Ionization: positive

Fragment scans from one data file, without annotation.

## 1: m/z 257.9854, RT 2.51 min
- MAIN PEAKS [10-100%]: 127.0401 145.0295 163.0403 164.0435
- OTHER PEAKS [0-10%]: 117.0344 118.0871 133.0295 135.0449 147.0447 163.1009 165.0508 179.0350 181.0505 224.1286 237.0401 257.9847

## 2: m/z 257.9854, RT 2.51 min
- MAIN PEAKS [10-100%]: 55.9342 75.0273 77.0424 103.0538 106.0361 108.9637 119.0882 125.9731 131.0051 143.9670 157.1018 173.9713 176.9675 189.9725 199.9564 215.9641 217.9709 223.1466

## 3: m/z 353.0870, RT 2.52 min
- MAIN PEAKS [10-100%]: 353.0870

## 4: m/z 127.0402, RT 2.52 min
- MAIN PEAKS [10-100%]: 127.0402

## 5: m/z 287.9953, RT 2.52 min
- MAIN PEAKS [10-100%]: 127.0400 163.0400
- OTHER PEAKS [0-10%]: 118.0871 127.0936 128.0432 133.0291 135.0448 145.0293 147.0448 164.0431 179.0345 181.0502 224.1290 237.0397 257.9854 279.0942 281.0297 282.0369

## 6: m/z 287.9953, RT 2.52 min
- MAIN PEAKS [10-100%]: 68.9994 69.0736 95.0628 110.9761 114.9604 128.0633 130.0647 141.0724 142.0353 147.0437 170.0051 177.0683 184.9637 201.9927 203.0349 231.0352

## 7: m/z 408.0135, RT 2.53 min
- MAIN PEAKS [10-100%]: 163.0395 164.0426 353.0869 355.1023
- OTHER PEAKS [0-10%]: 96.9614 117.0342 118.0866 130.9671 135.0445 145.0287 163.1006 224.1282 279.0932 291.1743 354.0915 356.1061 377.0848 406.1643

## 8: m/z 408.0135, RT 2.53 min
- MAIN PEAKS [10-100%]: 71.0506 90.0343 91.0565 97.0250 111.0434 133.1010 135.0451 137.0590 143.0525 151.1108 163.0399 179.0786 186.0770 210.1137 211.1306 229.1403 232.0279 279.1436

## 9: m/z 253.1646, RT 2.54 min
- MAIN PEAKS [10-100%]: 89.9403 96.9614 97.9679 100.0764 112.9564 113.9640 115.9644 117.9352 118.0872 128.9516 130.9668 137.9881 141.9591 158.9620 171.1493 186.9564 194.1174 224.1285

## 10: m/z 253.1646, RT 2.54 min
- MAIN PEAKS [10-100%]: 91.0536 92.0506 113.9636 237.1563

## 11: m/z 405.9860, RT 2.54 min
- MAIN PEAKS [10-100%]: 405.9861

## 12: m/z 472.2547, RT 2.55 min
- MAIN PEAKS [10-100%]: 127.0400 163.0397 433.1353 434.1381 472.2548
- OTHER PEAKS [0-10%]: 135.0447 145.0289 164.0430 179.0347 181.0503 224.1288 279.0946 281.0296 295.0604 311.0403 323.0556 433.2341 435.1394

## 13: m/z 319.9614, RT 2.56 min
- MAIN PEAKS [10-100%]: 96.9614 130.9669 145.0288 163.0394 164.0430 179.0341 219.1021 224.1281 279.0938 311.0399
- OTHER PEAKS [0-10%]: 112.9564 113.9637 118.0870 127.0392 135.0447 158.9616 312.0447 319.9615

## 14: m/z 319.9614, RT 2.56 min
- MAIN PEAKS [10-100%]: 84.0786 109.0302 117.0365 124.0751 132.0405 132.9755 144.0698 155.0829 157.0349 162.0535 163.0370 183.0411 188.9675 193.0689 195.0299 231.0488 239.0713 283.1075

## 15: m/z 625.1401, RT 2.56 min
- MAIN PEAKS [10-100%]: 625.1401

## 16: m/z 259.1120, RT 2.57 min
- MAIN PEAKS [10-100%]: 89.9404 96.9620 100.0762 112.9565 113.9644 118.0868 128.9517 130.9673 141.9591 147.0445 158.9619 163.0396 165.0547 171.1494 179.0350 194.1178 222.1131 224.1277

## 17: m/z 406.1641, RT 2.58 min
- MAIN PEAKS [10-100%]: 406.1641

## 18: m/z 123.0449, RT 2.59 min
- MAIN PEAKS [10-100%]: 95.0476

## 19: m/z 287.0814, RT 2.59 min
- MAIN PEAKS [10-100%]: 79.0563 81.0691 93.0088 97.0058 99.0821 111.0195 135.0210 177.0675
- OTHER PEAKS [0-10%]: 68.0505 71.0522 78.9969 86.9526 140.9499 151.8715 178.0729 189.0707 194.8622 287.0842

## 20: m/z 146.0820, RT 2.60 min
- MAIN PEAKS [10-100%]: 146.0820

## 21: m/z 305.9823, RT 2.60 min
- MAIN PEAKS [10-100%]: 76.0270 91.0513 95.0856 100.0771 127.0567 144.9753 147.0418 153.0175 163.0392 171.0295 173.0719 180.0645 200.9607 203.1686 217.9668 220.1005 246.0337 266.0374

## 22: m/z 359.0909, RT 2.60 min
- MAIN PEAKS [10-100%]: 163.0399 287.0570 344.1866 345.1901
- OTHER PEAKS [0-10%]: 96.9619 113.9648 118.0870 130.9677 147.0449 158.9625 220.0980 224.1286 263.1394 279.0937 311.0396 325.1395 329.1505 359.0916

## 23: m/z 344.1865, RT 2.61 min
- MAIN PEAKS [10-100%]: 344.1865

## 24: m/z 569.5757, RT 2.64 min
- MAIN PEAKS [10-100%]: 569.5757 569.9094

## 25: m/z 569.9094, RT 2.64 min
- MAIN PEAKS [10-100%]: 96.9619 112.9567 113.9645 117.9356 118.0871 130.9674 133.0534 134.0605 147.0446 158.9623 163.0399 175.1487 194.1183 224.1288 279.0943 287.0556 449.1087 569.9092

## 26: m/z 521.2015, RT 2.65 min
- MAIN PEAKS [10-100%]: 521.2015

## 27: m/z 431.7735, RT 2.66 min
- MAIN PEAKS [10-100%]: 96.9617 112.9564 113.9643 118.0871 130.9674 158.9620 163.0395 224.1283 227.1284 233.0963 279.0942 304.1656 305.1670 311.0404 330.2387 342.1702 374.2286 431.7734

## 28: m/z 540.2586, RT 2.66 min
- MAIN PEAKS [10-100%]: 96.9619 113.9646 130.9673 158.9623 224.1286 279.0943 342.1703 343.1738 344.1840 365.1235 406.1648 449.1085 540.2585
- OTHER PEAKS [0-10%]: 112.9568 118.0873 163.0392 227.1292 287.0552

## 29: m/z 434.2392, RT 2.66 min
- MAIN PEAKS [10-100%]: 85.0354 89.0427 91.0572 97.0346 107.0553 131.0512 132.0446 161.0354 163.0411 173.9761 174.9823 191.0774 217.0548 217.9717 217.9965 228.0729 287.0587 417.0994

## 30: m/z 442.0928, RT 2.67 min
- MAIN PEAKS [10-100%]: 209.1176 411.1628 442.0928

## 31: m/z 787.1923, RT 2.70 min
- MAIN PEAKS [10-100%]: 787.1923

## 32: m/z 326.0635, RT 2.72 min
- MAIN PEAKS [10-100%]: 145.0294 163.0398 177.0556 178.0589 211.1702 224.1287 279.0941 326.0638
- OTHER PEAKS [0-10%]: 96.9617 113.9640 118.0870 130.9670 158.9619 186.0556 195.0661 207.0657 209.1537 287.0810

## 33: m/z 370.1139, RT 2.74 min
- MAIN PEAKS [10-100%]: 179.0348 370.1140

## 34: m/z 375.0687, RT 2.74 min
- MAIN PEAKS [10-100%]: 370.1140 375.0687

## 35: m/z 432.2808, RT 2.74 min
- MAIN PEAKS [10-100%]: 89.0602 98.9843 133.0851 145.0222 207.1253 225.0415 252.9631

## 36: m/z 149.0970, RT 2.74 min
- MAIN PEAKS [10-100%]: 72.9384 91.0543 92.0489 93.0586 105.0685 107.0907 113.9626 116.0627 119.0807 120.0440 131.0885 133.0521 135.0891 149.0996

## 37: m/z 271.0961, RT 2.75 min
- MAIN PEAKS [10-100%]: 270.0885 271.0961

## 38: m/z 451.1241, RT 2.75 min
- MAIN PEAKS [10-100%]: 451.1241

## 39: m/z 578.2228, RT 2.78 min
- MAIN PEAKS [10-100%]: 96.9615 112.9566 113.9642 117.9351 118.0867 130.9672 145.0289 158.9621 163.0396 171.1499 177.0551 194.1177 224.1283 279.0941 325.0923 341.1385 354.2852 578.2230

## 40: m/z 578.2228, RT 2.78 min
- MAIN PEAKS [10-100%]: 60.0832 125.0618 145.0300 149.0602 153.0550 163.0396 164.0417 195.0656 578.2239
- OTHER PEAKS [0-10%]: 81.0362 93.0354 117.0361 119.0490 135.0439 150.0615 154.0587 307.0778 384.9175

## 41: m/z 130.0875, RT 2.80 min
- MAIN PEAKS [10-100%]: 84.0817 130.0871
- OTHER PEAKS [0-10%]: 82.0660 85.0850

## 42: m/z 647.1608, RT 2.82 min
- MAIN PEAKS [10-100%]: 96.9616 112.9565 113.9643 117.9356 118.0868 130.9673 158.9623 163.0396 197.1181 224.1285 273.0767 279.0940 313.1428 325.0919 331.1541 332.1568 522.2087 647.1597

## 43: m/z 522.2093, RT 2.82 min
- MAIN PEAKS [10-100%]: 96.9619 112.9566 113.9642 118.0872 130.9673 158.9621 163.0397 164.0430 224.1285 279.0942 313.1436 325.0919 331.1541 522.2095
- OTHER PEAKS [0-10%]: 145.0285 181.0497 197.1178 332.1586

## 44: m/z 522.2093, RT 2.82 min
- MAIN PEAKS [10-100%]: 137.0592 179.0823 207.0785 210.0725 235.0769 249.1006 254.0923 266.0914 267.1024 283.0956 297.1160 298.1199 327.1223 330.1447 341.1407 342.1471 343.1553 504.2042

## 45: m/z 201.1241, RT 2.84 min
- MAIN PEAKS [10-100%]: 145.0295 163.0403 164.0433 181.0503
- OTHER PEAKS [0-10%]: 117.0341 135.0449 163.1009 163.1841

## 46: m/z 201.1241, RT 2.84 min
- MAIN PEAKS [10-100%]: 55.9354 71.9303 72.9381 89.9404 96.9619 97.9641 113.9651 116.9273 117.9347
- OTHER PEAKS [0-10%]: 73.9449 79.0591 90.9465 98.9687 115.0518 135.9482 158.9603 160.0743 172.0469

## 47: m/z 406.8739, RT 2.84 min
- MAIN PEAKS [10-100%]: 96.9616 113.9643 118.0868 130.9671 145.0294 158.9620 163.0395 164.0430 177.0552 181.0504 191.1436 224.1283 279.0940 325.0920 406.8737
- OTHER PEAKS [0-10%]: 112.9567 194.1181 274.9876

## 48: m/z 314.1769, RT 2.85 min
- MAIN PEAKS [10-100%]: 314.1769

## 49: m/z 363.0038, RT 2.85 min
- MAIN PEAKS [10-100%]: 160.9671 161.9765 162.9800 178.9797 179.9848 190.9798 208.9907 235.9768
- OTHER PEAKS [0-10%]: 55.9345 107.0489 148.9703 163.9830 174.9790 191.9833 192.9946 209.9924 218.9742 236.9829

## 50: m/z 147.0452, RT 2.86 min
- MAIN PEAKS [10-100%]: 147.0452

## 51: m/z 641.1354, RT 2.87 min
- MAIN PEAKS [10-100%]: 641.1354

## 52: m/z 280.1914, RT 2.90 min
- MAIN PEAKS [10-100%]: 280.1914

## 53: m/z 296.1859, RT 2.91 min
- MAIN PEAKS [10-100%]: 296.1859

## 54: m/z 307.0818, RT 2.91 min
- MAIN PEAKS [10-100%]: 307.0818

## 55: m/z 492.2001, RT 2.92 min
- MAIN PEAKS [10-100%]: 96.9619 130.9673 145.0293 163.0399 164.0431 224.1283 279.0940 295.0811 325.0924 492.1987
- OTHER PEAKS [0-10%]: 112.9566 113.9646 118.0871 135.0445 158.9621 179.0347 181.0506 490.1592

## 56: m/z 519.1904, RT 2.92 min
- MAIN PEAKS [10-100%]: 96.9616 118.0871 130.9671 147.0451 158.9627 163.0400 183.1391 224.1283 279.0943 295.0819 296.0855 434.2031
- OTHER PEAKS [0-10%]: 112.9566 113.9645 164.0435 181.0504 314.1759 345.1919

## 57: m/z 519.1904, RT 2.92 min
- MAIN PEAKS [10-100%]: 137.0612 143.0494 151.0414 161.0612
- OTHER PEAKS [0-10%]: 77.0427 119.0532 124.0526 145.0309 163.0356 197.9989 218.9997 291.0707 327.1248 340.9939 405.1341 423.1231 474.0229 519.1876

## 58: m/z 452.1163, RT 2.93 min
- MAIN PEAKS [10-100%]: 165.0190 166.0231 167.0247 299.0556 300.0594 301.0618 302.0649 313.0611 325.0678 326.0728 327.0762 329.0650 330.0680 331.0715 341.0921 355.0702 367.0710 397.0819

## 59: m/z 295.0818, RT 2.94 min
- MAIN PEAKS [10-100%]: 295.0818

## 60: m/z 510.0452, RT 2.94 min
- MAIN PEAKS [10-100%]: 163.0399 295.0815 296.0852 433.1126
- OTHER PEAKS [0-10%]: 96.9618 113.9642 115.0398 118.0869 130.9675 158.9621 181.0499 224.1283 279.0936 287.0552 295.1641 434.2020 457.1339 510.0449
